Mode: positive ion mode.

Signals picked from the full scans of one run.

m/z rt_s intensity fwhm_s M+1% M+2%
236.070 511 7.5e3 9 - -
494.318 511 6.4e3 18 - -
561.412 511 3.7e4 4 29 5
605.437 511 3.0e4 3 34 -
600.482 511 2.3e4 3 37 -
556.453 511 1.9e4 4 33 -
533.387 511 7.4e3 3 - -
517.386 511 2.9e4 4 26 5
473.360 511 1.2e4 4 25 -
512.429 511 7.7e3 3 34 -
540.461 511 6.7e3 4 38 -
584.491 511 6.6e3 4 - -
229.141 512 1.2e4 41 - -
584.482 512 6.3e3 4 - -
149.082 512 5.4e3 51 - -
261.130 512 1.0e4 8 - -
167.033 515 4.3e3 4 - -
149.023 515 1.5e4 5 - -
429.238 515 8.3e3 3 27 -
413.474 516 2.2e4 3 8 -
165.112 516 4.8e3 46 - -
162.102 516 4.4e3 76 - -
166.105 517 8.1e3 50 - -
220.023 518 6.4e3 16 - -
248.055 518 4.6e3 6 - -
425.213 519 1.2e4 40 - -
234.040 519 2.2e4 149 15 -
261.133 519 1.0e4 7 - -
220.026 519 6.6e3 10 - -
401.340 519 6.1e3 3 - -
301.074 519 4.9e3 18 22 -
349.182 519 4.5e3 18 - -
582.368 519 4.3e3 6 - -
550.627 519 7.9e3 5 38 10
236.073 519 6.2e3 2 - -
459.302 520 9.1e3 3 30 -
403.238 520 4.3e3 4 29 -
236.070 521 5.6e3 4 - -
149.082 522 5.0e3 116 - -
220.026 523 6.5e3 2 - -
248.055 525 4.3e3 4 - -
321.313 526 4.7e3 3 - -
312.326 530 1.3e4 4 21 -
441.297 531 7.3e3 7 26 -
520.508 532 1.1e4 8 - -
560.501 533 7.4e3 7 36 -
521.509 533 4.6e3 8 24 -
220.023 536 5.4e3 7 - -
209.203 540 2.4e4 2 - -
393.219 540 9.6e3 1 - -
316.932 540 8.6e3 2 - -
312.323 540 7.1e3 3 - -
280.096 540 6.9e3 1 - -
140.999 540 6.2e3 3 - -
167.993 540 5.9e3 2 - -
310.308 540 5.4e3 3 - -
318.928 540 5.3e3 1 - -
147.931 541 2.0e4 67 - -
220.026 541 5.7e3 5 - -
149.931 541 1.8e4 72 - -
732.553 542 5.8e3 22 44 -
220.023 542 5.3e3 15 - -
261.133 551 5.9e3 4 - -
784.580 553 5.2e3 31 - -
493.317 554 7.6e3 2 - -
220.026 559 4.8e3 2 - -
759.572 560 5.8e3 17 - -
220.023 562 5.0e3 5 18 -
784.587 562 4.9e3 3 - -
532.383 563 5.5e3 10 - -
185.117 565 4.9e3 2 - -
581.363 566 4.3e3 11 - -
220.023 566 4.6e3 2 19 12
429.374 567 4.8e3 3 29 8
209.203 570 2.3e4 2 - -
375.211 570 7.6e3 3 - -
167.992 570 6.1e3 2 - -
261.130 571 8.9e3 4 - -
359.237 571 5.4e3 4 - -
761.585 571 4.7e3 50 - -
581.363 571 4.7e3 20 - -
536.166 588 2.4e4 4 45 32
541.120 588 4.4e3 5 52 42
220.023 591 5.1e3 21 - -
416.364 593 4.6e3 5 31 9
261.130 593 9.6e3 21 - -
581.365 594 4.6e3 9 - -
166.105 599 7.4e3 53 - -
532.383 599 5.5e3 21 - -
236.070 599 4.9e3 4 18 -
209.201 600 2.0e4 2 - -
140.999 600 9.6e3 2 - -
393.213 600 9.5e3 2 - -
312.327 600 9.2e3 2 - -
338.341 600 8.9e3 2 - -
167.992 600 6.7e3 2 - -
137.107 601 5.0e3 141 - -
581.364 601 5.7e3 17 - -
124.200 601 5.4e3 68 - -
125.084 601 2.5e4 140 - -
166.105 601 7.9e3 22 - -
359.238 601 5.4e3 11 - -
532.383 603 6.2e3 19 - -
220.023 607 5.6e3 16 16 -
123.091 608 1.5e4 145 - -
558.484 608 2.5e4 4 33 7
492.473 608 4.5e3 5 34 9
518.494 609 1.4e4 5 37 9
109.075 609 6.4e3 170 - -
220.026 611 5.3e3 8 - -
429.373 612 3.7e4 4 - -
430.378 612 1.9e4 5 23 3
220.023 613 5.6e3 19 - -
359.240 614 5.0e3 9 - -
581.369 614 5.3e3 4 - -
136.020 614 5.0e3 24 - -
185.113 621 8.1e3 63 - -
236.070 626 6.6e3 18 - -
359.241 627 4.5e3 11 - -
234.040 628 1.7e4 11 - -
370.357 630 1.6e4 2 - -
141.000 630 1.1e4 2 - -
393.211 630 9.8e3 2 - -
338.343 630 9.4e3 2 - -
280.098 630 8.6e3 2 - -
167.993 630 5.9e3 2 - -
310.307 630 4.9e3 2 - -
111.091 631 1.5e4 4 9 -
150.102 631 7.5e3 7 - -
663.490 631 5.2e3 6 - -
97.075 631 9.3e3 5 - -
234.040 633 7.8e3 5 - -
102.127 634 2.4e4 6 7 -
185.113 634 1.1e4 3 - -
229.139 634 1.2e4 3 - -
337.104 634 4.6e3 3 - -
147.103 635 3.8e4 2 - -
106.059 635 2.7e4 1 - -
361.235 635 2.2e4 3 - -
145.263 635 1.4e4 1 - -
121.966 635 1.3e4 2 - -
149.931 635 1.3e4 2 - -
301.074 635 9.1e3 3 - -
532.380 635 8.9e3 5 28 -
326.875 635 7.2e3 2 - -
425.214 635 7.1e3 2 26 -
447.900 635 5.8e3 2 - -
254.138 635 5.6e3 2 - -
158.963 635 3.4e4 3 - -
125.086 635 3.0e4 6 - -
118.122 635 2.7e4 6 - -
669.417 635 2.5e4 2 33 -
359.239 635 1.9e4 3 - -
217.104 635 1.9e4 3 - -
148.086 635 1.4e4 3 - -
615.138 635 1.2e4 2 - -
138.102 635 1.0e4 17 - -
463.218 635 8.6e3 2 - -
204.123 635 5.5e3 3 - -
177.112 635 5.4e3 5 - -
191.127 635 4.5e3 2 - -
165.113 635 3.7e4 1 - -
610.183 635 3.2e4 2 51 39
189.113 635 7.8e3 6 - -
620.435 635 7.7e3 2 34 -
207.124 635 5.3e3 2 - -
488.356 635 5.0e3 4 - -
900.564 636 3.6e4 2 - -
305.157 636 3.6e4 2 11 -
854.561 636 2.9e4 2 25 -
896.537 636 1.8e4 2 38 -
872.538 636 1.7e4 1 - -
918.544 636 9.5e3 1 - -
213.112 636 4.6e3 2 - -
723.490 636 3.1e4 2 - -
816.584 636 2.6e4 2 48 -
912.517 636 2.2e4 1 - -
797.514 636 2.0e4 2 - -
870.538 636 1.9e4 2 - -
721.472 636 1.7e4 2 - -
437.235 636 1.7e4 2 - -
860.613 636 1.1e4 2 - -
884.599 636 9.2e3 1 - -
922.554 636 7.8e3 2 - -
198.938 636 3.8e4 2 - -
779.049 636 3.5e4 1 119 -
836.614 636 3.4e4 2 35 50
474.832 636 3.3e4 1 - -
273.914 636 2.9e4 1 - -
786.881 636 2.8e4 1 - -
842.520 636 2.7e4 2 51 -
793.062 636 2.6e4 1 77 -
362.237 636 2.6e4 2 - -
764.546 636 2.3e4 2 - -
494.808 636 2.2e4 1 - -
777.548 636 2.1e4 1 - -
385.901 636 2.0e4 1 - -
776.550 636 1.9e4 2 - -
751.048 636 1.9e4 1 - -
765.545 636 1.9e4 2 - -
818.595 636 1.7e4 3 - -
405.790 636 1.5e4 2 - -
721.577 636 1.4e4 2 - -
858.591 636 1.4e4 2 - -
743.589 636 1.1e4 1 - -
346.257 636 1.1e4 2 - -
240.965 636 1.1e4 2 - -
764.056 636 1.0e4 1 - -
822.636 636 9.8e3 2 - -
234.883 636 9.6e3 2 - -
490.813 636 9.2e3 3 - -
423.765 636 9.2e3 2 - -
199.953 636 8.9e3 2 - -
794.073 636 8.0e3 1 - -
803.517 636 7.9e3 2 - -
450.738 636 7.6e3 2 - -
544.332 636 7.6e3 2 - -
786.060 636 7.1e3 1 - -
738.524 636 6.8e3 2 - -
859.611 636 5.4e3 2 - -
321.210 636 3.7e4 2 - -
426.319 636 3.6e4 2 50 -
386.761 636 3.3e4 2 39 -
392.778 636 3.2e4 2 - -
728.522 636 3.1e4 2 35 85
502.324 636 2.9e4 2 - -
463.743 636 2.8e4 2 51 -
410.762 636 2.8e4 2 54 -
404.786 636 2.6e4 2 62 -
828.687 636 2.2e4 2 - -
343.194 636 2.0e4 2 - -
477.754 636 2.0e4 2 - -
854.693 636 1.9e4 2 51 -
381.740 636 1.9e4 2 40 -
476.308 636 1.9e4 2 - -
425.783 636 1.8e4 2 - -
594.487 636 1.7e4 2 - -
336.220 636 1.6e4 2 - -
802.675 636 1.5e4 2 57 -
548.409 636 1.4e4 2 - -
337.204 636 1.4e4 2 - -
717.585 636 1.4e4 2 - -
331.844 636 1.4e4 2 - -
364.258 636 1.3e4 2 - -
422.763 636 1.3e4 2 - -
601.516 636 1.2e4 3 - -
753.537 636 1.2e4 2 - -
361.272 636 1.1e4 2 - -
700.527 636 1.1e4 2 - -
378.761 636 1.1e4 2 - -
689.558 636 1.1e4 2 67 -
472.731 636 9.5e3 3 - -
417.792 636 9.1e3 1 - -
383.789 636 8.4e3 2 - -
360.219 636 7.8e3 2 - -
345.210 636 7.5e3 1 - -
599.499 636 7.4e3 3 - -
438.245 636 7.1e3 2 - -
800.514 636 7.0e3 2 - -
576.498 636 7.0e3 2 - -
880.707 636 6.1e3 1 - -
464.347 636 5.9e3 2 - -
852.677 636 5.7e3 1 - -
492.349 636 5.4e3 1 - -
475.217 636 5.2e3 2 - -
369.742 636 4.5e3 2 - -
603.532 637 2.1e4 3 - -
605.549 637 2.0e4 2 40 -
242.913 637 1.7e4 2 - -
395.759 637 1.5e4 2 49 -
575.504 637 1.4e4 3 - -
143.979 637 1.3e4 2 - -
625.516 637 9.5e3 3 - -
394.749 637 9.3e3 2 67 -
406.284 637 8.8e3 2 - -
335.168 637 8.0e3 2 - -
702.538 637 6.9e3 2 - -
343.785 637 6.5e3 2 - -
629.541 637 6.1e3 3 - -
503.334 637 6.1e3 2 - -
639.281 637 6.1e3 2 - -
293.176 637 6.0e3 2 - -
471.717 637 5.9e3 2 - -
799.675 637 4.8e3 1 - -
247.891 637 2.8e4 8 - -
100.955 637 2.1e4 3 - -
627.530 637 2.0e4 3 44 -
407.754 637 1.9e4 2 43 -
299.886 637 1.3e4 4 - -
538.383 637 6.4e3 3 - -
463.269 637 6.1e3 3 - -
173.928 637 6.1e3 12 - -
163.989 637 2.4e4 2 - -
577.518 637 1.8e4 3 46 -
124.956 637 1.8e4 5 - -
167.985 637 1.1e4 3 - -
303.882 637 8.7e3 7 - -
327.201 637 6.1e3 3 - -
200.973 637 4.5e3 4 - -
90.506 638 2.8e4 6 - -
182.961 638 1.3e4 2 - -
99.512 638 9.7e3 6 - -
261.888 638 7.7e3 3 - -
129.952 638 7.1e3 8 - -
944.400 638 6.1e3 1 - -
225.911 638 3.0e4 3 - -
174.954 638 2.6e4 3 - -
369.351 638 2.5e4 4 26 -
133.927 638 1.4e4 3 - -
91.504 638 1.1e4 5 - -
197.915 638 9.3e3 3 - -
231.904 638 7.7e3 10 - -
237.862 638 7.6e3 2 - -
254.915 638 6.8e3 2 - -
108.961 638 6.3e3 7 - -
266.935 638 5.7e3 2 - -
184.984 638 5.0e3 8 - -
296.860 638 4.9e3 3 - -
189.111 638 4.8e3 3 - -
69.993 638 4.8e3 4 - -
204.887 638 4.4e3 5 - -
131.928 638 2.9e4 3 - -
241.884 638 2.5e4 3 - -
126.969 638 1.2e4 3 - -
238.943 638 1.1e4 3 - -
163.097 638 1.0e4 7 - -
279.092 638 7.7e3 26 - -
156.984 638 7.6e3 8 - -
117.958 638 6.7e3 5 - -
201.974 638 5.5e3 2 - -
259.895 638 5.3e3 2 - -
282.907 638 4.4e3 3 - -
184.002 639 2.0e4 9 - -
115.962 639 1.7e4 7 - -
125.081 639 1.3e4 7 - -
165.112 639 9.6e3 5 - -
272.933 639 9.3e3 9 - -
149.081 639 7.6e3 5 - -
100.511 639 4.4e3 5 - -
247.894 639 1.9e4 3 - -
111.983 639 1.9e4 14 - -
118.064 639 1.4e4 11 - -
258.887 639 1.2e4 23 - -
278.891 639 1.2e4 5 - -
68.993 639 1.2e4 18 - -
186.955 639 1.0e4 6 - -
209.939 639 5.4e3 8 - -
61.008 639 1.1e4 8 - -
256.951 639 4.7e3 10 - -
81.520 640 3.2e4 8 - -
98.512 640 7.8e3 23 - -
149.956 640 7.6e3 8 - -
127.966 640 6.5e3 3 - -
169.977 640 3.1e4 25 - -
136.462 640 4.3e3 9 - -
347.817 640 8.5e3 15 - -
123.040 641 1.8e4 15 - -
392.815 641 1.3e4 8 - -
176.971 641 8.3e3 15 - -
261.891 641 4.8e3 3 - -
219.899 641 3.3e4 9 - -
275.888 641 1.7e4 7 - -
82.014 641 8.8e3 14 - -
189.961 641 5.8e3 6 - -
208.943 641 3.3e4 14 - -
112.955 641 2.8e4 14 - -
297.875 641 9.8e3 11 - -
156.041 641 7.9e3 11 18 -
299.890 641 4.9e3 5 - -
73.531 642 4.9e3 11 - -
244.946 642 5.8e3 12 - -
325.870 642 4.5e3 10 - -
168.023 642 4.3e3 16 - -
167.012 642 2.3e4 16 - -
89.940 642 5.4e3 14 - -
56.966 642 4.9e3 14 - -
237.907 642 6.5e3 8 - -
257.975 642 4.4e3 11 - -
131.969 643 1.0e4 8 - -
148.976 643 6.5e3 17 - -
151.034 643 7.3e3 30 - -
248.900 643 6.5e3 3 - -
165.046 643 4.9e3 31 19 -
273.951 644 6.5e3 8 - -
171.992 644 1.6e4 23 - -
236.939 645 1.1e4 43 - -
218.148 647 5.4e3 2 - -
302.926 647 7.8e3 17 - -
261.898 647 6.5e3 38 - -
218.151 647 5.2e3 8 - -
185.111 648 4.9e3 2 - -
218.974 648 1.4e4 22 - -
260.925 650 9.1e3 5 - -
318.898 652 9.7e3 22 - -
115.978 652 5.3e3 47 - -
234.946 653 7.4e3 3 - -
248.900 653 5.9e3 9 - -
199.976 653 5.0e3 7 - -
111.982 654 1.2e4 3 - -
323.878 654 5.5e3 30 - -
